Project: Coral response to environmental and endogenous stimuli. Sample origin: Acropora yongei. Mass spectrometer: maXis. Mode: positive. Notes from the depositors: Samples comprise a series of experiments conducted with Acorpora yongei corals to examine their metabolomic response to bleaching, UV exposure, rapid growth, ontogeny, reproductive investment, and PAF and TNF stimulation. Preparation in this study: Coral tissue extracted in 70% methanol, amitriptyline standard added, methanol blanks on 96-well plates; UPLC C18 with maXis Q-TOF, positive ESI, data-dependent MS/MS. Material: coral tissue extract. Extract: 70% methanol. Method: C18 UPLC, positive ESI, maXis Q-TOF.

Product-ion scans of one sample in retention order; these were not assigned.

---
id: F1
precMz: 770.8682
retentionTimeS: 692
mz: [158.9677, 160.9704, 226.9534, 271.9053, 294.9387, 296.9990, 309.9857, 362.9259, 363.9336, 372.1600, 406.9609, 430.9140, 432.9158, 498.9159, 505.1725, 566.8932, 613.2894, 703.5406]
intensity: [16, 5, 100, 5, 19, 5, 6, 55, 13, 6, 6, 40, 7, 8, 5, 11, 5, 6]

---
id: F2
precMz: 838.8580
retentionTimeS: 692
mz: [129.9849, 158.9654, 226.9504, 227.9572, 235.1372, 294.9401, 362.9275, 364.9235, 406.9810, 420.8683, 422.8795, 430.9163, 431.2735, 432.9147, 493.0747, 498.9050, 566.8943, 634.8697]
intensity: [10, 17, 58, 13, 7, 15, 50, 7, 6, 6, 8, 100, 6, 11, 6, 26, 18, 6]

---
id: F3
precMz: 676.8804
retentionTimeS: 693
mz: [158.9643, 176.9396, 200.9503, 226.9527, 271.9906, 312.0283, 336.9266, 339.9336, 381.0465, 404.9189, 406.9529, 430.9188, 445.3264, 472.9082, 474.9449, 515.8820, 647.9039, 674.5859]
intensity: [16, 17, 22, 51, 16, 17, 68, 19, 21, 100, 16, 24, 17, 39, 16, 17, 16, 29]

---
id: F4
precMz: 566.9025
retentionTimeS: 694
mz: [158.9639, 176.9791, 226.9527, 227.9544, 228.9543, 260.9615, 294.9422, 296.9540, 327.3416, 343.1328, 362.9282, 372.1595, 406.3544, 430.9299, 434.9009, 545.7750, 563.4105, 564.6164]
intensity: [52, 4, 100, 4, 4, 4, 14, 4, 4, 4, 5, 4, 4, 4, 5, 4, 5, 4]

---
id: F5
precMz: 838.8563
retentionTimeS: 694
mz: [158.9653, 200.9539, 222.9756, 226.9514, 227.9600, 265.9717, 294.9406, 311.1216, 362.9258, 363.9292, 430.9139, 431.9144, 498.8978, 500.9199, 566.8834, 634.8846, 689.8874, 702.8589]
intensity: [11, 5, 5, 60, 5, 6, 6, 5, 50, 8, 100, 6, 19, 7, 19, 6, 5, 5]

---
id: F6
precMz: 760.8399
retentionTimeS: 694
mz: [135.0036, 158.9632, 200.9521, 226.9542, 243.9426, 244.9694, 336.9301, 350.2734, 362.9352, 404.9203, 420.8795, 421.9013, 430.9101, 444.9648, 481.0531, 481.8129, 505.3642, 510.3199]
intensity: [16, 29, 37, 100, 16, 16, 23, 15, 25, 14, 32, 30, 25, 16, 14, 14, 15, 14]

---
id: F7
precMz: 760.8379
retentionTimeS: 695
mz: [200.9537, 216.9186, 218.9211, 226.9521, 227.9598, 265.9520, 284.9880, 285.9766, 352.8998, 362.9211, 416.9409, 420.8875, 430.9147, 472.8990, 570.8698, 641.5859, 698.6649, 711.4528]
intensity: [13, 43, 16, 100, 14, 15, 14, 18, 27, 24, 15, 29, 36, 17, 15, 14, 14, 21]

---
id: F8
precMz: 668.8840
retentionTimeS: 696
mz: [135.0590, 197.0961, 200.9529, 216.9220, 226.9521, 259.9207, 266.9298, 294.9373, 323.2710, 362.9274, 396.2836, 430.9145, 465.2316, 480.8432, 498.9044, 557.0932, 566.8808, 583.8738]
intensity: [22, 20, 29, 21, 100, 21, 19, 21, 20, 42, 18, 46, 19, 17, 29, 16, 31, 21]

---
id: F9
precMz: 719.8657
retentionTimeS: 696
mz: [107.9644, 158.9627, 200.9521, 226.9506, 227.9586, 228.9585, 243.9412, 310.9235, 353.2592, 378.9163, 393.3060, 406.9520, 430.9097, 447.9139, 488.8745, 518.3215, 541.8808, 600.8775]
intensity: [16, 47, 21, 100, 15, 17, 23, 25, 19, 20, 16, 15, 17, 18, 16, 20, 15, 16]

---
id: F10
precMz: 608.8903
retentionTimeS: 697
mz: [158.9641, 197.9690, 200.9513, 202.9656, 226.9504, 244.9663, 265.9582, 268.9550, 311.9365, 334.9831, 336.9298, 337.9253, 362.9297, 404.9135, 404.9755, 406.9483, 430.9187, 605.1443]
intensity: [18, 13, 50, 11, 50, 17, 20, 19, 13, 10, 100, 18, 13, 55, 11, 28, 12, 11]

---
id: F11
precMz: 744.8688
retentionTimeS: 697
mz: [158.9616, 226.9532, 227.9600, 270.9838, 318.9490, 336.9320, 362.9225, 430.9258, 446.9021, 469.9276, 472.9056, 473.9029, 498.9068, 540.8914, 608.9061, 651.8524, 681.6428, 710.8271]
intensity: [27, 45, 23, 18, 17, 45, 25, 27, 20, 30, 100, 17, 34, 41, 23, 17, 17, 19]

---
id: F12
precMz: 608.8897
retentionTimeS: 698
mz: [200.9546, 201.9588, 226.9505, 265.9616, 268.9472, 270.9796, 294.9414, 334.9581, 336.9275, 337.9331, 355.0672, 356.0738, 362.9330, 364.1814, 394.8556, 404.9179, 405.9138, 607.3846]
intensity: [100, 32, 47, 34, 18, 20, 18, 17, 61, 19, 31, 17, 31, 18, 19, 78, 18, 20]

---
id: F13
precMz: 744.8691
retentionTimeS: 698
mz: [129.9895, 135.0024, 158.9661, 200.9475, 226.9486, 294.9404, 336.9284, 369.1982, 380.9261, 401.9372, 402.9482, 404.9136, 430.9096, 472.8989, 474.9585, 540.8861, 556.8597, 696.5272]
intensity: [19, 19, 17, 20, 67, 23, 51, 18, 19, 24, 18, 77, 26, 100, 31, 36, 22, 18]

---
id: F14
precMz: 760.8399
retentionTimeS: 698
mz: [135.0053, 140.9599, 158.9610, 200.9525, 216.9249, 226.9547, 294.9406, 336.9315, 338.9619, 352.8996, 362.9263, 404.9441, 420.8859, 435.9189, 472.9217, 488.8853, 540.8853, 555.3719]
intensity: [21, 12, 14, 21, 31, 100, 19, 17, 13, 17, 17, 19, 29, 12, 21, 14, 29, 14]

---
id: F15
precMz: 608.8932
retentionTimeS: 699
mz: [129.9908, 199.0573, 200.9529, 226.9524, 242.9339, 253.7754, 268.9461, 310.9151, 336.9302, 337.9357, 355.0644, 404.9173, 408.2630, 447.8852, 461.0396, 489.0551, 515.8937, 606.4435]
intensity: [17, 16, 43, 84, 14, 16, 15, 15, 100, 31, 34, 47, 16, 16, 15, 15, 22, 23]

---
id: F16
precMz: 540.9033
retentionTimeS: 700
mz: [129.9877, 130.9921, 132.9830, 135.0061, 158.9657, 197.9749, 200.9542, 226.9539, 249.9066, 263.1366, 270.9742, 303.2186, 339.1416, 454.2575, 499.2455, 538.3994, 538.6211, 539.3667]
intensity: [61, 14, 17, 65, 29, 14, 100, 32, 17, 13, 13, 14, 18, 14, 16, 17, 17, 19]

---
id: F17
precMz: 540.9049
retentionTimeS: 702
mz: [135.0036, 135.0272, 158.9597, 175.9540, 181.0858, 197.9839, 198.9790, 200.9533, 200.9885, 203.9846, 226.9538, 234.1500, 239.9687, 270.9738, 297.0031, 444.3453, 506.8569, 538.5944]
intensity: [11, 13, 11, 10, 10, 13, 14, 100, 9, 9, 30, 8, 11, 10, 11, 12, 9, 9]

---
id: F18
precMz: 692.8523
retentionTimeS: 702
mz: [216.9254, 218.9229, 226.9537, 227.9488, 255.1155, 270.9733, 288.8863, 294.9338, 307.9819, 352.8925, 356.0079, 434.8999, 435.3882, 488.8838, 496.3958, 502.8752, 592.8578, 628.3549]
intensity: [30, 14, 100, 16, 14, 14, 15, 22, 16, 25, 14, 14, 14, 15, 14, 24, 16, 14]

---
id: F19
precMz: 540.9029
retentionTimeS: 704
mz: [118.9767, 132.9858, 135.0071, 180.9971, 200.9524, 202.9935, 226.9520, 245.9462, 256.2671, 265.9622, 267.9688, 298.9092, 336.9207, 385.1718, 408.0901, 501.3066, 538.3837, 539.3928]
intensity: [17, 15, 28, 12, 100, 12, 28, 10, 14, 10, 12, 15, 11, 10, 17, 12, 12, 13]

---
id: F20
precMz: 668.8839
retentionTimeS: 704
mz: [106.9498, 158.9648, 197.9834, 200.9571, 226.9505, 251.0847, 265.9560, 294.9388, 307.1368, 309.2015, 353.2789, 362.9268, 396.9203, 430.9119, 498.9011, 513.9373, 566.8950, 667.0911]
intensity: [18, 28, 18, 17, 100, 16, 17, 15, 19, 15, 19, 48, 19, 53, 23, 16, 24, 19]

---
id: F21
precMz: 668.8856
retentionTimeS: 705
mz: [123.9420, 156.0695, 158.9651, 159.9671, 226.9511, 235.1342, 243.9466, 294.9414, 362.9258, 394.8903, 430.9188, 464.9147, 465.1894, 466.2373, 498.8993, 529.3590, 534.9001, 608.8815]
intensity: [18, 17, 30, 14, 100, 16, 14, 25, 24, 15, 42, 15, 14, 14, 18, 15, 15, 16]

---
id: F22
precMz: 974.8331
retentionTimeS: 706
mz: [158.9661, 160.9706, 226.9527, 294.9279, 353.9188, 362.9229, 430.9131, 464.9021, 498.9041, 499.8869, 499.9212, 500.9309, 566.8937, 567.9082, 634.8734, 636.8739, 702.8635, 834.6551]
intensity: [29, 18, 85, 15, 16, 56, 100, 15, 55, 18, 23, 15, 39, 24, 35, 17, 26, 17]

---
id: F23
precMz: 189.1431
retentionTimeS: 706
mz: [105.0708, 118.0602, 132.0729, 134.0956, 135.1001, 145.0893, 147.0948, 148.1122, 149.1203, 150.1256, 151.1979]
intensity: [10, 17, 10, 100, 19, 13, 18, 20, 68, 20, 7]

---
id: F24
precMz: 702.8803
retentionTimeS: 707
mz: [90.9781, 158.9655, 216.9815, 226.9536, 227.9550, 294.9409, 336.9320, 343.8827, 362.9290, 430.9130, 432.9290, 498.8989]
intensity: [3, 16, 3, 100, 11, 14, 3, 3, 35, 13, 3, 4]

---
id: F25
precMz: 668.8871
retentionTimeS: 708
mz: [150.1355, 158.9686, 226.9547, 243.9329, 278.1435, 294.9374, 311.2981, 362.9308, 366.3974, 381.2997, 394.8958, 396.8955, 430.9177, 466.2424, 498.9303, 544.8612, 587.8674, 666.7629]
intensity: [17, 19, 100, 18, 17, 20, 18, 60, 16, 24, 23, 19, 29, 18, 17, 20, 18, 23]

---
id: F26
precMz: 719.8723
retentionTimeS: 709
mz: [158.9626, 226.9513, 227.9595, 231.0361, 242.9293, 242.9655, 295.9410, 336.9341, 362.9319, 363.9335, 376.9563, 409.2255, 472.8927, 479.9820, 510.8481, 517.1784, 607.3994, 681.5729]
intensity: [68, 100, 19, 23, 19, 21, 19, 22, 65, 36, 20, 19, 22, 19, 22, 19, 19, 20]

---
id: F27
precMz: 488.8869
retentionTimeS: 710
mz: [145.9659, 158.9689, 159.9701, 197.0776, 216.9247, 217.9297, 218.9176, 226.9527, 265.9793, 283.0643, 294.9388, 298.9207, 325.3621, 353.2759, 421.2697, 434.8862, 441.9073, 487.3363]
intensity: [19, 28, 12, 13, 42, 12, 16, 100, 13, 16, 13, 13, 12, 12, 16, 14, 16, 16]

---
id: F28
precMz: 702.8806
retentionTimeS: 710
mz: [157.0009, 158.9639, 160.9706, 226.9530, 227.9532, 294.9390, 317.9483, 362.9284, 363.9290, 430.9160, 437.8828, 462.8791, 498.9025, 502.8899, 633.5379]
intensity: [4, 21, 3, 100, 5, 18, 3, 26, 3, 10, 3, 4, 3, 4, 4]

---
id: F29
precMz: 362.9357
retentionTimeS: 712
mz: [90.9780, 121.0677, 121.1006, 123.0784, 155.0720, 158.9649, 159.9775, 179.1443, 180.1443, 204.1608, 219.1416, 226.9554, 230.0742, 232.0627, 242.0541, 251.1292, 331.2720, 361.2381]
intensity: [22, 17, 27, 22, 22, 100, 18, 24, 18, 19, 15, 39, 25, 20, 15, 20, 18, 17]

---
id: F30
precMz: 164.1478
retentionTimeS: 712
mz: [93.0685, 105.0587, 106.0649, 107.0748, 119.0594, 120.0814, 121.0898, 122.0991, 134.0966, 135.1045, 136.1118, 138.0900, 146.0957, 147.0982, 148.1119, 149.1203, 150.1234, 162.1268]
intensity: [7, 13, 14, 8, 7, 9, 23, 7, 96, 100, 16, 7, 9, 7, 16, 26, 8, 7]

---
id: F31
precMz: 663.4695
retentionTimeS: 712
mz: [216.9230, 226.9549, 265.9660, 294.9411, 421.8985, 439.2013, 440.2154, 490.8679, 495.2679, 496.2724, 509.3330, 551.3292, 552.3344, 553.4177, 566.8992, 607.3975, 608.3900, 609.3991]
intensity: [10, 20, 9, 14, 9, 18, 10, 11, 41, 20, 9, 100, 40, 11, 12, 44, 32, 22]

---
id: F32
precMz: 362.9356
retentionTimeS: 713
mz: [90.9791, 91.0009, 107.0858, 109.0658, 123.0885, 158.9666, 159.9661, 177.1280, 179.1521, 195.8222, 206.1620, 219.0179, 226.9523, 227.0243, 228.9625, 232.0717, 240.0674, 361.2066]
intensity: [24, 24, 27, 22, 18, 100, 18, 22, 20, 19, 20, 18, 36, 21, 27, 19, 19, 27]

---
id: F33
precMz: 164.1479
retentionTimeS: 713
mz: [91.0578, 93.0605, 94.0773, 106.0646, 108.0828, 119.0594, 120.0826, 121.0866, 132.0811, 133.0971, 134.0623, 134.0983, 135.1047, 135.8216, 136.1082, 148.1140, 149.1238, 151.1003]
intensity: [5, 4, 5, 4, 4, 4, 18, 17, 5, 6, 4, 34, 100, 5, 8, 6, 13, 4]

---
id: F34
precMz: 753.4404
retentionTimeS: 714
mz: [158.9635, 174.9602, 226.9556, 336.9286, 380.9347, 423.1997, 478.9533, 493.1377, 516.4678, 621.4844, 683.6680, 685.4379, 685.8456, 686.4437, 687.4361, 709.3746, 710.3716, 711.3740]
intensity: [4, 6, 13, 4, 4, 6, 5, 4, 4, 5, 5, 100, 4, 21, 10, 6, 6, 5]

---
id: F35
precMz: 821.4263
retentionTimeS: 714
mz: [157.0819, 157.1003, 158.9671, 206.8884, 226.9510, 362.9320, 367.9496, 434.8891, 447.3540, 480.8629, 492.3028, 556.8749, 591.8214, 655.8064, 685.4360, 686.4409, 687.4579, 719.8518]
intensity: [13, 29, 11, 13, 58, 17, 14, 12, 16, 12, 11, 12, 11, 12, 100, 83, 19, 11]

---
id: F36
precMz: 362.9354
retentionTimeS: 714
mz: [90.9757, 123.0795, 135.0754, 145.1059, 158.9638, 160.0072, 179.1421, 194.9954, 209.1208, 213.8876, 226.9522, 230.0622, 234.1250, 240.0605, 244.9571, 319.2087, 361.1811, 361.2756]
intensity: [14, 12, 11, 13, 100, 12, 18, 7, 13, 13, 38, 12, 14, 11, 11, 15, 10, 10]

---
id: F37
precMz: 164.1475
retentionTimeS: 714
mz: [106.0665, 107.0587, 107.0772, 120.0813, 121.0902, 122.0937, 131.0712, 132.0807, 133.0889, 134.0961, 135.1049, 136.0021, 136.1090, 147.0988, 148.1124, 149.1205, 150.1205, 164.1437]
intensity: [6, 7, 8, 31, 21, 6, 6, 7, 6, 100, 96, 6, 10, 16, 23, 49, 5, 29]

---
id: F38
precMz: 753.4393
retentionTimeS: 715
mz: [158.9661, 200.9553, 226.9512, 265.9686, 362.9253, 411.1224, 430.9302, 472.9095, 478.8430, 685.4347, 686.4403, 687.4374, 688.4511, 709.3775, 710.3750, 710.4351, 711.3718, 712.3831]
intensity: [11, 10, 29, 12, 14, 9, 10, 10, 9, 100, 64, 17, 9, 26, 9, 9, 14, 12]

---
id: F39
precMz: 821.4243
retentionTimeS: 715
mz: [129.9826, 158.9644, 161.1092, 226.9528, 259.0075, 261.1321, 311.9332, 348.9824, 352.9001, 404.9237, 430.9192, 488.8280, 509.4079, 546.8732, 685.3529, 685.4373, 686.4396, 818.6387]
intensity: [14, 26, 15, 34, 14, 15, 16, 16, 16, 19, 24, 14, 15, 15, 16, 100, 54, 15]

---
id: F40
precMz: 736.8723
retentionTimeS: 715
mz: [158.9626, 175.9455, 177.9947, 226.9540, 270.9671, 354.8812, 362.8472, 362.9287, 395.9158, 398.9191, 404.9237, 430.9093, 462.8745, 498.8982, 499.9211, 541.8770, 702.8608, 734.4817]
intensity: [33, 16, 17, 100, 16, 16, 20, 24, 18, 18, 19, 32, 20, 28, 19, 22, 22, 19]

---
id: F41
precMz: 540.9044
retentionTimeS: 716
mz: [129.9874, 135.0029, 158.9698, 174.1209, 197.9806, 200.9515, 226.9507, 228.9709, 243.9490, 265.9636, 269.9659, 282.2726, 335.0562, 336.9240, 349.8976, 407.7520, 433.2345, 471.2610]
intensity: [29, 47, 16, 17, 15, 100, 51, 21, 17, 15, 17, 22, 15, 15, 18, 20, 20, 18]

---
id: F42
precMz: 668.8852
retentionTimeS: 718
mz: [158.9607, 226.9521, 227.9602, 256.0152, 271.1313, 284.2834, 294.9530, 328.9101, 345.2007, 352.8971, 362.9272, 364.9352, 394.8851, 404.8998, 430.9173, 432.9073, 498.8900, 567.8981]
intensity: [15, 100, 13, 14, 14, 13, 17, 15, 13, 13, 19, 14, 20, 13, 42, 14, 33, 13]

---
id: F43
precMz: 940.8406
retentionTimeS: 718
mz: [158.9699, 226.9536, 227.9512, 228.9317, 265.9589, 268.9467, 279.1461, 295.9469, 362.9496, 430.9119, 462.8913, 498.9109, 502.8713, 507.3350, 598.8460, 605.8990, 614.8030, 685.4341]
intensity: [26, 100, 22, 19, 29, 23, 21, 16, 20, 30, 20, 19, 20, 19, 16, 16, 18, 16]

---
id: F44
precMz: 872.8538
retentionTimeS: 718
mz: [158.9613, 226.9510, 242.9182, 294.9399, 296.9337, 301.1392, 362.9224, 396.9343, 430.9088, 431.9210, 468.0436, 472.8825, 498.9161, 566.8822, 598.8509, 601.9034, 801.8880, 805.8434]
intensity: [16, 100, 15, 22, 18, 15, 29, 17, 33, 16, 15, 17, 21, 17, 16, 16, 18, 17]

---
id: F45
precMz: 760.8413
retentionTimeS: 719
mz: [200.9545, 204.1349, 216.9225, 226.9513, 267.0605, 286.9845, 295.0235, 342.9934, 352.8984, 362.9313, 377.0790, 420.8914, 473.2595, 481.9186, 498.8988, 545.1439, 693.4241, 715.5373]
intensity: [29, 18, 15, 100, 14, 14, 17, 14, 42, 32, 15, 24, 14, 14, 15, 16, 16, 14]

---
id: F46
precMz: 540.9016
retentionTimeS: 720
mz: [158.9680, 200.9525, 226.9578, 229.0893, 230.9274, 265.9647, 268.9674, 270.9749, 282.2950, 294.9404, 320.0143, 336.9295, 426.2600, 463.8657, 465.2126, 487.2210, 504.8032, 539.2898]
intensity: [30, 100, 37, 17, 16, 50, 15, 29, 14, 22, 20, 67, 13, 16, 14, 17, 18, 22]

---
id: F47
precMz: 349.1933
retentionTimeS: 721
mz: [195.0574, 217.0435, 231.0424, 235.1323, 293.2190, 301.0610, 347.1684]
intensity: [77, 48, 88, 83, 100, 53, 55]

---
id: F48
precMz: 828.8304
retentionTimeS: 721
mz: [158.9644, 162.1296, 200.9522, 226.9503, 227.9590, 257.9368, 337.1227, 352.8961, 362.9330, 404.9238, 422.8776, 430.9220, 498.9078, 538.1011, 556.8918, 647.8000, 825.7010, 825.7926]
intensity: [43, 19, 29, 100, 18, 18, 19, 32, 24, 37, 19, 41, 19, 20, 18, 22, 18, 18]

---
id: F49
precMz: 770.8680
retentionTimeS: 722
mz: [151.1296, 158.9650, 226.9516, 237.1192, 294.9408, 295.9475, 359.0519, 362.9289, 363.9244, 413.2689, 415.2740, 430.9153, 498.8719, 498.9149, 570.8623, 624.0566, 641.1398, 712.6716]
intensity: [4, 16, 100, 5, 25, 6, 5, 52, 9, 5, 4, 32, 5, 8, 5, 5, 5, 6]

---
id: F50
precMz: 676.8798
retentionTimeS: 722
mz: [200.9558, 226.9518, 239.9655, 265.9530, 270.9744, 336.9269, 337.9300, 379.9066, 401.9413, 404.9153, 406.9504, 430.9174, 442.9030, 469.9221, 472.9023, 474.9355, 508.1881, 540.8907]
intensity: [40, 31, 16, 18, 19, 100, 18, 16, 24, 85, 32, 31, 17, 19, 68, 24, 17, 49]

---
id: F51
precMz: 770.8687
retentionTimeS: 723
mz: [90.9760, 158.9654, 200.9569, 226.9514, 227.9556, 294.9386, 295.9641, 362.9258, 363.2888, 363.9284, 399.2055, 430.9159, 431.9210, 498.9033, 498.9191, 542.8737, 583.8728, 585.0997]
intensity: [5, 8, 5, 100, 10, 13, 5, 50, 5, 12, 4, 28, 7, 7, 7, 5, 5, 4]

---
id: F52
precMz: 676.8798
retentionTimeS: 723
mz: [200.9536, 216.9371, 226.9509, 265.9725, 268.9467, 272.9859, 294.9384, 336.9294, 362.9367, 401.9269, 404.8357, 404.9182, 441.9728, 472.8969, 474.9686, 565.5056, 585.9232, 673.5981]
intensity: [60, 18, 96, 23, 25, 18, 32, 54, 44, 28, 20, 100, 18, 34, 21, 19, 23, 18]

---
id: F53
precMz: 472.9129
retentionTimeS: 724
mz: [129.9859, 134.9993, 158.9622, 200.9535, 201.9620, 226.9484, 235.1310, 265.9687, 268.9645, 270.9740, 310.9288, 319.2195, 335.1437, 381.7926, 420.8437, 471.1617, 471.2610, 471.3315]
intensity: [16, 17, 14, 100, 18, 19, 15, 17, 19, 23, 15, 13, 14, 15, 13, 15, 17, 32]

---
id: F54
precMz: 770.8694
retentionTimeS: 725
mz: [158.9637, 226.9524, 227.9585, 228.9651, 294.9436, 295.9472, 355.9209, 362.9290, 363.9331, 376.9864, 430.9164, 430.9763, 498.9061, 566.8915, 566.9601, 634.8808, 635.4075, 683.8334]
intensity: [15, 100, 5, 4, 23, 4, 4, 66, 6, 4, 36, 4, 15, 5, 4, 6, 4, 4]

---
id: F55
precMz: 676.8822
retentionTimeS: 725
mz: [200.9507, 226.9521, 242.9339, 265.9605, 271.0267, 336.9311, 337.9308, 362.9133, 375.3498, 401.9246, 404.9126, 406.9572, 465.2111, 472.9076, 474.9502, 498.9096, 540.8945, 613.8665]
intensity: [30, 29, 39, 24, 17, 99, 23, 37, 21, 17, 100, 20, 22, 56, 42, 18, 27, 19]

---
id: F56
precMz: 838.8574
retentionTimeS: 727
mz: [158.9644, 173.0829, 226.9519, 265.9627, 294.9385, 362.9276, 430.9156, 431.9136, 432.9247, 438.1870, 488.8755, 496.8788, 498.9033, 498.9407, 514.9127, 566.8912, 632.8521, 635.8832]
intensity: [15, 6, 62, 7, 23, 76, 100, 13, 11, 6, 7, 9, 27, 8, 6, 12, 7, 11]

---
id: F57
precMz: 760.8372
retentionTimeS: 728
mz: [158.9646, 191.1081, 200.9498, 216.9241, 226.9526, 230.9239, 243.9464, 270.9789, 284.9200, 336.9310, 352.9012, 362.9250, 404.9180, 420.8934, 421.9077, 422.8828, 543.8860, 579.9244]
intensity: [19, 21, 24, 18, 100, 19, 46, 20, 22, 26, 56, 28, 18, 44, 25, 25, 24, 19]

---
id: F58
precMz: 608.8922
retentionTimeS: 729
mz: [134.0111, 200.9505, 223.0707, 226.9553, 265.2614, 265.9586, 267.0894, 268.9443, 270.9757, 336.9250, 338.9632, 339.0457, 389.0122, 404.9170, 405.9199, 467.3158, 472.9051, 607.3505]
intensity: [21, 100, 17, 38, 21, 19, 17, 20, 21, 69, 18, 22, 19, 61, 34, 17, 29, 36]

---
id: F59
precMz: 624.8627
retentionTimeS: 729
mz: [158.9631, 162.0147, 162.9406, 200.9527, 216.9237, 217.9357, 218.9154, 226.9537, 229.1424, 284.9614, 330.8943, 340.3552, 352.8893, 352.9199, 354.8810, 472.8864, 478.9036, 576.6382]
intensity: [46, 12, 14, 14, 87, 12, 16, 100, 13, 12, 18, 14, 29, 23, 14, 15, 17, 14]

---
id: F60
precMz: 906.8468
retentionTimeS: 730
mz: [158.9646, 226.9525, 294.9408, 362.9279, 363.9322, 398.3510, 430.6700, 430.9134, 431.9225, 432.9200, 498.9034, 499.9028, 516.8825, 566.8900, 567.8918, 634.8730, 681.8044, 702.8618]
intensity: [21, 73, 22, 52, 18, 11, 11, 100, 17, 21, 52, 11, 11, 35, 15, 18, 11, 26]
